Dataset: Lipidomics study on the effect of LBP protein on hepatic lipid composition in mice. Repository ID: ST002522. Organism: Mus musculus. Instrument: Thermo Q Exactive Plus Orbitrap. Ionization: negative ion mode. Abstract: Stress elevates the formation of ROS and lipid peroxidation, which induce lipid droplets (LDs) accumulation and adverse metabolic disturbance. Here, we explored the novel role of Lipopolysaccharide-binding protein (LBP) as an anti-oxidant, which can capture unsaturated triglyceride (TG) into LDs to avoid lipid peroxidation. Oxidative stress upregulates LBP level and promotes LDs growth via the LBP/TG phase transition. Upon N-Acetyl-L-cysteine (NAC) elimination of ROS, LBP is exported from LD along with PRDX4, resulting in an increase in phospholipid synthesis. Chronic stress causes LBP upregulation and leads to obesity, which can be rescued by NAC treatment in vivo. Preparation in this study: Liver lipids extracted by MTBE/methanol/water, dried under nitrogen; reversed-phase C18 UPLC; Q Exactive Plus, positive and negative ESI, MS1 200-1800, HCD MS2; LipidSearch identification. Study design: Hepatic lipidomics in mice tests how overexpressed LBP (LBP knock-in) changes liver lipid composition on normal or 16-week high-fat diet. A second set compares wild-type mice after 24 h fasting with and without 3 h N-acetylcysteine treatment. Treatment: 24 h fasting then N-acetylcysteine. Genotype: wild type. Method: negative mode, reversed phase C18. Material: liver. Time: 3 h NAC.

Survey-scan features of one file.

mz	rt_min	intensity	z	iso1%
698.5498	11.25	1.7e5	1	60
675.5688	11.25	9.6e4	-	-
914.6040	11.25	9.1e4	-	-
1261.7651	11.25	8.9e4	-	-
590.5525	11.25	8.0e4	-	-
1449.8440	11.25	6.6e4	-	-
731.5289	11.25	5.7e4	-	-
652.5449	11.27	6.6e5	-	-
862.5584	11.27	3.5e5	-	-
730.5620	11.27	2.0e5	1	44
930.5469	11.27	8.6e4	-	-
873.6322	11.27	7.9e4	-	-
864.5689	11.27	6.7e4	-	-
703.5074	11.27	5.1e4	-	-
761.5785	11.30	8.9e5	1	48
974.6227	11.30	4.4e5	1	66
785.5790	11.30	2.1e5	1	43
740.5607	11.30	1.5e5	-	-
757.5448	11.30	1.3e5	-	-
233.9298	11.30	5.6e4	-	-
869.6499	11.32	4.5e5	1	56
920.6449	11.32	4.3e5	1	50
1355.8421	11.32	3.3e5	1	82
838.5591	11.32	2.5e5	1	51
966.6358	11.32	2.0e5	1	66
878.6405	11.32	1.4e5	-	-
787.5945	11.32	1.4e5	-	-
1127.7316	11.32	1.1e5	1	60
820.6097	11.34	6.4e5	1	52
857.6760	11.37	9.0e5	1	56
705.5793	11.37	7.2e5	1	51
756.5773	11.37	5.8e5	1	46
911.6494	11.37	3.7e5	1	57
1034.7378	11.37	3.2e5	1	58
826.6426	11.37	3.1e5	1	57
727.5996	11.37	1.5e5	1	43
943.6755	11.37	1.4e5	1	67
835.6280	11.37	1.1e5	1	30
979.6361	11.37	1.0e5	-	-
808.6100	11.39	2.4e5	1	63
